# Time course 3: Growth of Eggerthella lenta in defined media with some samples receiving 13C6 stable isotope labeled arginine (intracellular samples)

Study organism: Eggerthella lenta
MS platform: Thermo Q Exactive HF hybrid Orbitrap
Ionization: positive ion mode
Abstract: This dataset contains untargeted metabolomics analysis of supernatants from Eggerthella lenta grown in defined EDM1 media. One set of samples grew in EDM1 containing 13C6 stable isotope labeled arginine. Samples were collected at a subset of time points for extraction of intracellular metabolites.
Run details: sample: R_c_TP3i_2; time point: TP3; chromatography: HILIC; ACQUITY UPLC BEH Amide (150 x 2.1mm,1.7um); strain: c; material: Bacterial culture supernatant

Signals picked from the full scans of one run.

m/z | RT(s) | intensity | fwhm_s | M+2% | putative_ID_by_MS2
75.100 | 298 | 5.6e5 | 17 | - |
97.969 | 298 | 6.4e6 | 16 | - |
113.964 | 298 | 3.5e6 | 12 | - |
72.937 | 298 | 7.1e5 | 24 | - |
141.959 | 299 | 2.9e7 | 9 | - |
98.512 | 299 | 2.1e6 | 4 | - |
116.071 | 299 | 1.0e6 | 48 | - |
171.149 | 299 | 6.9e5 | 350 | - | C9H19N2O+
118.065 | 299 | 4.2e6 | 10 | - |
110.020 | 299 | 8.6e5 | 7 | - |
134.118 | 299 | 6.6e5 | 76 | - |
89.042 | 300 | 9.5e5 | 3 | - | C4H9S+
77.039 | 301 | 7.3e5 | 10 | - |
74.097 | 302 | 1.2e7 | 7 | - |
158.027 | 302 | 7.1e6 | 13 | - |
86.097 | 302 | 1.2e6 | 9 | - | C5H12N+
72.081 | 302 | 8.7e5 | 35 | - |
89.042 | 302 | 1.5e6 | 3 | 4 | C4H9S+
106.069 | 302 | 1.1e6 | 3 | - |
98.512 | 304 | 2.1e6 | 17 | - |
104.107 | 304 | 2.2e6 | 2 | - | C5H14NO [M]+
74.097 | 305 | 9.3e6 | 3 | - |
158.027 | 306 | 6.1e6 | 3 | - |
104.107 | 306 | 3.2e6 | 3 | - | C5H14NO [M]+
77.039 | 306 | 6.0e5 | 3 | - |
86.097 | 308 | 7.9e5 | 7 | - | C5H12N+
146.118 | 308 | 3.2e6 | 4 | - |
87.092 | 308 | 1.1e6 | 8 | - |
124.087 | 308 | 9.8e5 | 41 | - | C6H10N3+
113.964 | 309 | 2.7e6 | 11 | - |
60.045 | 309 | 8.5e5 | 37 | - |
74.097 | 310 | 1.2e7 | 4 | - |
302.197 | 310 | 9.0e5 | 3 | - |
144.982 | 311 | 4.0e6 | 9 | - |
110.020 | 311 | 8.9e5 | 21 | - |
100.076 | 312 | 2.7e6 | 29 | - |
158.027 | 313 | 6.8e6 | 19 | - |
116.071 | 313 | 1.0e6 | 3 | - |
97.969 | 313 | 4.4e6 | 11 | - |
118.065 | 314 | 4.5e6 | 11 | - |
158.154 | 314 | 9.1e5 | 4 | - |
74.097 | 317 | 1.1e7 | 9 | - |
144.982 | 320 | 3.3e6 | 4 | - |
87.092 | 321 | 1.0e6 | 3 | - |
77.039 | 322 | 6.5e5 | 6 | - |
202.180 | 323 | 2.2e6 | 4 | - | 4-Hydroxy-1-(2-hydroxyethyl)-2,2,6,6-tetramethylpiperidine, C11H23NO2 [M+H]+
116.071 | 323 | 1.1e6 | 4 | - |
124.087 | 323 | 9.8e5 | 19 | - | C6H10N3+
110.020 | 325 | 5.9e5 | 19 | - |
74.097 | 325 | 9.7e6 | 6 | - |
98.512 | 328 | 1.3e6 | 4 | - |
74.097 | 329 | 8.7e6 | 4 | - |
118.086 | 330 | 1.6e6 | 67 | - |
86.097 | 330 | 1.1e6 | 16 | - |
141.959 | 332 | 1.4e7 | 7 | - |
60.045 | 332 | 7.5e5 | 6 | - |
77.039 | 332 | 7.1e5 | 13 | - |
158.027 | 333 | 7.0e6 | 11 | - |
118.086 | 333 | 1.6e6 | 13 | - |
87.092 | 333 | 1.1e6 | 11 | - |
97.969 | 334 | 1.8e6 | 5 | - |
214.080 | 334 | 1.1e6 | 36 | - |
141.959 | 336 | 1.2e7 | 11 | - |
74.097 | 336 | 1.0e7 | 10 | - |
86.097 | 336 | 1.1e6 | 8 | - |
70.065 | 338 | 1.2e6 | 2 | - |
88.076 | 338 | 7.7e5 | 6 | - |
98.512 | 339 | 7.0e5 | 3 | - |
130.098 | 340 | 2.0e7 | 4 | - | C5H12N3O+
112.087 | 340 | 2.5e6 | 4 | - |
70.065 | 340 | 2.4e6 | 4 | - |
131.101 | 340 | 1.1e6 | 4 | - |
60.045 | 340 | 5.6e5 | 9 | - |
74.097 | 342 | 1.0e7 | 8 | - |
158.027 | 342 | 7.0e6 | 7 | - |
97.969 | 342 | 1.7e6 | 5 | - |
116.071 | 342 | 9.9e5 | 9 | - |
185.165 | 342 | 7.8e5 | 4 | - | C10H21N2O+
77.039 | 342 | 7.0e5 | 8 | - |
141.959 | 345 | 1.0e7 | 8 | - |
222.116 | 346 | 1.6e6 | 4 | - | C9H20NO3S+
87.092 | 346 | 1.3e6 | 14 | - | C4H11N2+
72.081 | 348 | 8.2e5 | 9 | - |
118.065 | 348 | 4.3e6 | 32 | - |
87.092 | 348 | 1.4e6 | 4 | - | C4H11N2+
86.097 | 348 | 1.1e6 | 11 | - | C5H12N+
162.113 | 349 | 6.1e5 | 5 | - |
77.039 | 350 | 6.5e5 | 4 | - |
74.097 | 352 | 9.7e6 | 8 | - |
97.969 | 352 | 1.5e6 | 2 | - |
87.092 | 352 | 1.3e6 | 2 | - | C4H11N2+
87.092 | 354 | 1.4e6 | 3 | - |
158.027 | 355 | 6.7e6 | 15 | - |
97.969 | 355 | 1.6e6 | 8 | - |
74.097 | 355 | 8.6e6 | 3 | - |
144.982 | 360 | 1.9e6 | 39 | - |
158.027 | 360 | 7.3e6 | 16 | - |
77.039 | 362 | 7.0e5 | 11 | - |
74.097 | 363 | 9.3e6 | 4 | - |
141.959 | 364 | 5.3e6 | 8 | - |
87.092 | 364 | 1.4e6 | 4 | - |
97.969 | 364 | 1.1e6 | 22 | - |
116.071 | 365 | 9.6e5 | 6 | - |
72.081 | 365 | 7.7e5 | 3 | - |
74.097 | 368 | 9.0e6 | 3 | - |
87.092 | 368 | 1.5e6 | 16 | - |
72.081 | 368 | 7.6e5 | 3 | - |
74.097 | 371 | 8.8e6 | 4 | - |
60.056 | 371 | 2.5e6 | 2 | - |
116.082 | 371 | 2.4e6 | 3 | - |
74.097 | 372 | 8.4e6 | 2 | - |
141.959 | 372 | 4.0e6 | 19 | - |
60.056 | 373 | 1.5e7 | 4 | - |
60.056 | 373 | 1.3e7 | 3 | - |
118.065 | 373 | 3.8e6 | 5 | - |
77.039 | 373 | 6.3e5 | 6 | - |
243.183 | 374 | 1.1e6 | 6 | - |
87.092 | 375 | 1.3e6 | 3 | - |
116.071 | 376 | 1.1e6 | 8 | - | C5H9NO2 [M+H]+
77.039 | 376 | 6.5e5 | 2 | - |
76.076 | 377 | 1.2e6 | 2 | - |
86.097 | 377 | 1.1e6 | 28 | - | C5H12N+
72.081 | 377 | 8.3e5 | 4 | - |
74.097 | 378 | 9.9e6 | 7 | - |
86.097 | 380 | 1.1e6 | 6 | - | C5H12N+
77.039 | 381 | 7.0e5 | 5 | - |
74.097 | 384 | 1.1e7 | 2 | - |
116.071 | 384 | 9.2e5 | 6 | - |
74.097 | 387 | 1.1e7 | 6 | - |
164.128 | 387 | 2.8e6 | 3 | - | C7H18NO3+
77.039 | 389 | 7.2e5 | 3 | - |
214.080 | 390 | 1.3e6 | 36 | - |
86.097 | 390 | 1.2e6 | 7 | - | C5H12N+
74.097 | 390 | 9.7e6 | 3 | - |
77.039 | 392 | 7.2e5 | 8 | - |
86.096 | 392 | 1.0e6 | 3 | - |
214.085 | 393 | 2.6e6 | 10 | - |
116.071 | 395 | 1.1e6 | 12 | - |
87.092 | 396 | 2.5e6 | 41 | - |
74.097 | 397 | 9.9e6 | 3 | - |
74.097 | 399 | 1.3e7 | 10 | - |
158.027 | 399 | 6.0e6 | 5 | - |
214.085 | 404 | 1.7e6 | 7 | - |
86.097 | 404 | 7.6e5 | 4 | - |
158.027 | 406 | 6.1e6 | 9 | - |
86.097 | 406 | 1.1e6 | 7 | - |
74.097 | 406 | 1.4e7 | 7 | - |
144.982 | 406 | 7.3e5 | 7 | 40 |
188.071 | 408 | 1.3e6 | 3 | - |
77.039 | 408 | 6.4e5 | 12 | - |
205.098 | 409 | 3.2e6 | 3 | - | Tryptophan, C11H12N2O2 [M+H]+
74.097 | 410 | 1.5e7 | 4 | - |
241.998 | 410 | 6.8e5 | 4 | 15 |
166.087 | 410 | 2.1e7 | 4 | - | Phenylalanine, C9H11NO2 [M+H]+
120.081 | 410 | 6.7e6 | 4 | - | C8H10N+
122.925 | 412 | 5.0e6 | 5 | 15 |
252.046 | 412 | 4.1e6 | 6 | 8 |
206.886 | 412 | 7.7e5 | 6 | - |
290.848 | 413 | 9.3e5 | 8 | - |
74.097 | 414 | 1.2e7 | 5 | - |
116.071 | 414 | 1.1e6 | 16 | - |
100.076 | 415 | 1.6e6 | 8 | - |
158.027 | 416 | 5.5e6 | 23 | - |
214.099 | 416 | 8.4e5 | 30 | - |
87.092 | 417 | 1.4e6 | 3 | - |
132.102 | 417 | 6.9e7 | 4 | - |
106.086 | 418 | 4.1e6 | 4 | - | Diethanolamine, C4H11NO2 [M+H]+
86.097 | 419 | 1.4e7 | 4 | - |
72.081 | 419 | 7.8e5 | 6 | - |
115.087 | 419 | 5.9e5 | 7 | - | C5H11N2O+
86.097 | 420 | 4.7e6 | 3 | - |
100.076 | 420 | 1.3e6 | 4 | - |
74.097 | 425 | 8.8e6 | 3 | - |
74.097 | 427 | 9.9e6 | 4 | - |
72.081 | 428 | 7.4e5 | 7 | - |
115.087 | 428 | 6.7e5 | 6 | - | C5H11N2O+
132.102 | 428 | 2.0e7 | 5 | - | C6H14NO2+
86.097 | 428 | 7.5e6 | 3 | - | C5H12N+
133.105 | 428 | 1.4e6 | 4 | - |
74.097 | 429 | 9.9e6 | 5 | - |
118.086 | 429 | 3.7e6 | 5 | - |
86.097 | 429 | 5.6e6 | 2 | - | C5H12N+
100.076 | 431 | 9.8e5 | 4 | - |
74.096 | 435 | 9.2e6 | 7 | - |
72.081 | 436 | 7.2e5 | 8 | - |
144.982 | 436 | 6.7e5 | 20 | - |
74.097 | 440 | 7.1e6 | 3 | - |
150.058 | 442 | 6.0e6 | 3 | 4 | Methionine, C5H11NO2S [M+H]+
133.032 | 442 | 1.1e6 | 3 | 5 | C5H9O2S+
74.097 | 442 | 7.0e6 | 4 | - |
74.097 | 444 | 6.9e6 | 4 | - |
115.087 | 445 | 7.8e5 | 17 | - | C5H11N2O+
72.081 | 445 | 6.3e5 | 5 | - |
74.097 | 449 | 6.8e6 | 13 | - |
118.086 | 450 | 2.0e6 | 3 | - |
115.087 | 452 | 6.4e5 | 3 | - | C5H11N2O+
146.093 | 453 | 9.2e5 | 3 | - | 4-guanidinobutanoic acid, C5H11N3O2 [M+H]+
115.087 | 456 | 6.9e5 | 4 | - | C5H11N2O+
116.071 | 458 | 1.5e7 | 4 | - |
74.097 | 458 | 5.9e6 | 3 | - |
72.081 | 458 | 9.1e5 | 3 | - |
86.097 | 459 | 1.1e6 | 3 | - | C5H12N+
115.087 | 459 | 8.8e5 | 12 | - | C5H11N2O+
226.952 | 461 | 2.1e6 | 7 | - |
236.072 | 461 | 9.3e5 | 9 | 5 |
90.977 | 461 | 9.2e5 | 6 | - |
160.035 | 462 | 1.3e6 | 5 | - |
162.050 | 462 | 6.8e5 | 5 | - |
116.071 | 463 | 6.2e7 | 7 | - |
117.074 | 463 | 3.5e6 | 6 | - |
118.086 | 463 | 1.1e7 | 7 | - |
70.065 | 463 | 2.4e6 | 7 | - |
74.097 | 464 | 7.0e6 | 2 | - |
72.081 | 464 | 3.0e6 | 8 | - |
77.039 | 465 | 6.3e5 | 13 | - |
74.097 | 467 | 7.2e6 | 6 | - |
77.039 | 467 | 7.4e5 | 6 | - |
141.001 | 468 | 2.7e6 | 21 | - |
214.085 | 468 | 2.2e6 | 12 | - |
214.102 | 469 | 1.0e6 | 49 | - |
158.027 | 470 | 6.7e6 | 19 | - |
86.097 | 470 | 1.1e6 | 5 | - | C5H12N+
122.081 | 471 | 6.5e6 | 3 | - |
72.081 | 471 | 9.3e5 | 3 | - |
74.097 | 473 | 6.6e6 | 6 | - |
77.039 | 476 | 6.9e5 | 5 | - |
115.087 | 477 | 6.6e5 | 3 | - | C5H11N2O+
74.097 | 477 | 7.0e6 | 5 | - |
74.097 | 479 | 6.1e6 | 3 | - |
87.092 | 479 | 9.1e5 | 4 | - |
158.027 | 480 | 6.5e6 | 11 | - |
86.096 | 480 | 1.4e6 | 14 | - | C5H12N+
77.039 | 480 | 7.2e5 | 5 | - |
74.096 | 481 | 6.5e6 | 6 | - |
169.097 | 481 | 3.2e6 | 8 | - |
141.001 | 481 | 2.8e6 | 12 | - |
72.081 | 481 | 7.9e5 | 4 | - |
132.077 | 482 | 1.5e6 | 3 | 1 |
115.087 | 482 | 6.5e5 | 4 | - | C5H11N2O+
90.055 | 482 | 6.3e5 | 3 | - |
86.097 | 484 | 1.0e6 | 4 | - |
74.097 | 486 | 5.7e6 | 5 | - |
214.085 | 486 | 2.7e6 | 3 | - |
77.039 | 487 | 7.2e5 | 3 | - |
158.027 | 487 | 6.5e6 | 10 | - |
86.097 | 487 | 8.6e5 | 3 | - |
120.066 | 493 | 2.0e7 | 4 | 1 | C4H10NO3+
102.055 | 493 | 3.0e6 | 4 | 1 |
74.060 | 493 | 1.8e6 | 4 | - |
142.048 | 493 | 7.5e5 | 2 | - |
77.039 | 493 | 6.9e5 | 3 | - |
115.087 | 493 | 6.8e5 | 11 | - | C5H11N2O+
74.097 | 494 | 4.7e6 | 2 | - |
203.114 | 494 | 2.6e6 | 3 | - | C7H15N4O3+
74.096 | 496 | 5.5e6 | 17 | - |
87.092 | 496 | 7.1e5 | 11 | - |
77.039 | 497 | 7.9e5 | 4 | - |
157.170 | 498 | 2.4e6 | 3 | - |
86.097 | 499 | 8.0e5 | 3 | - | C5H12N+
144.982 | 502 | 6.0e5 | 4 | 38 |
86.097 | 504 | 1.1e6 | 3 | - | C5H12N+
77.039 | 505 | 7.7e5 | 9 | - |
87.092 | 505 | 6.5e5 | 25 | - |
158.027 | 509 | 7.2e6 | 17 | - |
72.081 | 509 | 8.8e5 | 9 | - |
77.039 | 509 | 7.0e5 | 3 | - |
115.087 | 509 | 6.3e5 | 10 | - | C5H11N2O+
74.097 | 512 | 4.5e6 | 6 | - |
106.050 | 516 | 9.2e6 | 4 | 1 | C3H8NO3+
60.045 | 516 | 1.1e6 | 4 | - |
88.039 | 516 | 6.3e5 | 3 | - |
74.096 | 518 | 4.5e6 | 7 | - |
77.039 | 518 | 7.4e5 | 6 | - |
158.027 | 521 | 7.1e6 | 11 | - |
86.096 | 521 | 1.4e6 | 28 | - | C5H12N+
72.081 | 521 | 8.4e5 | 11 | - |
77.039 | 521 | 7.7e5 | 7 | - |
115.087 | 521 | 6.5e5 | 13 | - | C5H11N2O+
118.065 | 522 | 3.3e6 | 4 | - |
118.065 | 526 | 3.4e6 | 2 | - |
214.085 | 529 | 2.5e6 | 6 | - |
74.096 | 530 | 4.5e6 | 13 | - |
118.065 | 530 | 3.6e6 | 4 | - |
72.081 | 530 | 7.8e5 | 9 | - |
77.039 | 530 | 7.6e5 | 4 | - |
87.092 | 530 | 6.0e5 | 6 | - |
158.027 | 531 | 6.9e6 | 9 | - |
115.087 | 532 | 6.7e5 | 14 | - | C5H11N2O+
365.106 | 533 | 6.6e5 | 8 | - |
74.097 | 534 | 4.1e6 | 3 | - |
214.080 | 535 | 1.3e6 | 8 | - |
158.027 | 537 | 6.7e6 | 5 | - |
74.097 | 539 | 3.7e6 | 3 | - |
72.081 | 540 | 7.4e5 | 8 | - |
77.039 | 541 | 7.9e5 | 5 | - |
74.097 | 541 | 3.1e6 | 3 | - |
74.097 | 542 | 3.7e6 | 5 | - |
86.097 | 546 | 1.2e6 | 4 | - |
77.039 | 547 | 8.2e5 | 7 | - |
74.097 | 548 | 3.7e6 | 4 | - |
100.076 | 548 | 2.2e6 | 91 | - |
74.097 | 550 | 2.9e6 | 3 | - |
158.027 | 552 | 7.8e6 | 9 | - |
158.027 | 555 | 7.3e6 | 3 | - |
86.096 | 555 | 1.3e6 | 3 | - | C5H12N+
77.039 | 555 | 7.7e5 | 4 | - |
74.097 | 559 | 3.3e6 | 6 | - |
144.982 | 559 | 1.0e6 | 10 | - |
158.027 | 561 | 7.4e6 | 18 | - |
72.081 | 561 | 8.2e5 | 28 | - |
77.039 | 561 | 8.0e5 | 3 | - |
74.097 | 562 | 3.0e6 | 4 | - |
86.097 | 563 | 9.8e5 | 3 | - | C5H12N+
77.039 | 563 | 8.0e5 | 6 | - |
156.077 | 564 | 9.9e6 | 3 | - | histidine, C6H9N3O2 [M+H]+
214.105 | 565 | 5.8e5 | 10 | - |
175.119 | 566 | 6.2e8 | 5 | - |
349.231 | 566 | 1.5e7 | 4 | 2 | C12H29N8O4+
176.116 | 566 | 8.4e6 | 5 | - |
116.071 | 566 | 3.5e6 | 4 | - | C5H10NO2+
130.098 | 566 | 2.7e6 | 4 | - | C5H12N3O+
158.093 | 566 | 2.2e6 | 5 | - |
70.065 | 566 | 1.0e6 | 6 | - |
523.343 | 566 | 8.0e5 | 3 | - |
116.071 | 568 | 3.0e6 | 3 | - | C5H10NO2+
175.133 | 568 | 1.8e6 | 3 | - |
175.107 | 568 | 1.5e6 | 5 | - |
214.099 | 568 | 1.1e6 | 17 | - |
175.112 | 568 | 2.7e6 | 5 | - |
115.087 | 568 | 1.0e6 | 17 | - | C5H11N2O+
74.097 | 569 | 2.4e6 | 3 | - |
214.102 | 569 | 1.2e6 | 71 | - |
147.113 | 572 | 5.8e6 | 4 | - |
130.086 | 572 | 1.9e6 | 4 | - |
72.081 | 574 | 8.2e5 | 7 | - |
77.039 | 574 | 7.5e5 | 8 | - |
138.114 | 575 | 2.2e6 | 4 | - |
121.088 | 575 | 1.5e6 | 4 | - |
120.104 | 575 | 7.8e5 | 5 | - |
90.055 | 575 | 5.7e5 | 2 | - |
116.071 | 575 | 1.8e6 | 7 | - | C5H10NO2+
77.039 | 577 | 8.1e5 | 5 | - |
116.071 | 578 | 1.8e6 | 9 | - | C5H10NO2+
86.097 | 580 | 7.4e5 | 4 | - |
184.986 | 581 | 7.6e5 | 10 | 38 |
72.081 | 581 | 7.3e5 | 5 | - |
77.039 | 585 | 8.4e5 | 2 | - |
116.071 | 586 | 1.3e6 | 3 | - | C5H10NO2+
115.087 | 586 | 7.9e5 | 10 | - | C5H11N2O+
77.039 | 589 | 8.2e5 | 7 | - |
214.085 | 590 | 2.5e6 | 43 | - |
74.097 | 590 | 2.4e6 | 3 | - |
72.081 | 593 | 9.1e5 | 28 | - |
175.119 | 594 | 5.2e6 | 3 | - | Arginine, C6H14N4O2 [M+H]+
241.031 | 594 | 5.2e6 | 3 | 9 | Cystine, C6H12N2O4S2 [M+H]+
115.087 | 595 | 8.1e5 | 13 | - | C5H11N2O+
158.027 | 597 | 8.2e6 | 22 | - |
141.001 | 597 | 3.2e6 | 118 | - |
86.097 | 597 | 1.4e6 | 6 | - |
77.039 | 597 | 8.7e5 | 7 | - |
74.097 | 599 | 2.8e6 | 12 | - |
86.097 | 602 | 1.5e6 | 8 | - |
77.039 | 605 | 8.7e5 | 9 | - |
74.097 | 606 | 2.3e6 | 3 | - |
86.097 | 607 | 1.6e6 | 4 | - |
116.071 | 607 | 1.4e6 | 11 | - | C5H10NO2+
115.087 | 607 | 8.8e5 | 8 | - | C5H11N2O+
158.027 | 608 | 8.0e6 | 20 | - |
86.097 | 613 | 1.4e6 | 8 | - |
72.081 | 614 | 8.4e5 | 10 | - |
74.097 | 616 | 2.2e6 | 3 | - |
214.099 | 617 | 1.3e6 | 6 | - |
214.101 | 617 | 1.2e6 | 53 | - |
115.087 | 617 | 8.3e5 | 6 | - | C5H11N2O+
158.027 | 620 | 8.1e6 | 10 | - |
86.097 | 620 | 1.4e6 | 2 | - |
77.039 | 620 | 9.4e5 | 8 | - |
86.097 | 622 | 1.3e6 | 3 | - |
116.071 | 622 | 1.2e6 | 19 | - | C5H9NO2 [M+H]+
115.087 | 622 | 8.3e5 | 6 | - | C5H11N2O+
74.097 | 622 | 2.4e6 | 3 | - |
86.097 | 625 | 1.4e6 | 7 | - |
125.986 | 626 | 1.1e6 | 7 | - |
84.960 | 626 | 8.6e5 | 5 | - |
90.055 | 628 | 6.0e5 | 19 | - |
86.097 | 630 | 1.5e6 | 4 | - |
72.081 | 630 | 7.5e5 | 5 | - |
158.027 | 631 | 8.7e6 | 6 | - |
84.960 | 631 | 1.2e6 | 3 | - |
214.101 | 631 | 1.1e6 | 27 | - |
77.039 | 631 | 9.7e5 | 13 | - |
84.960 | 636 | 1.2e6 | 7 | - |
158.027 | 637 | 8.3e6 | 13 | - |
125.986 | 637 | 1.5e6 | 16 | - |
86.097 | 639 | 1.5e6 | 3 | - |
116.071 | 639 | 1.3e6 | 11 | - | C5H9NO2 [M+H]+
90.055 | 639 | 5.9e5 | 14 | - |
214.085 | 640 | 2.5e6 | 12 | - |
86.097 | 641 | 1.3e6 | 3 | - |
84.960 | 641 | 1.1e6 | 7 | - |
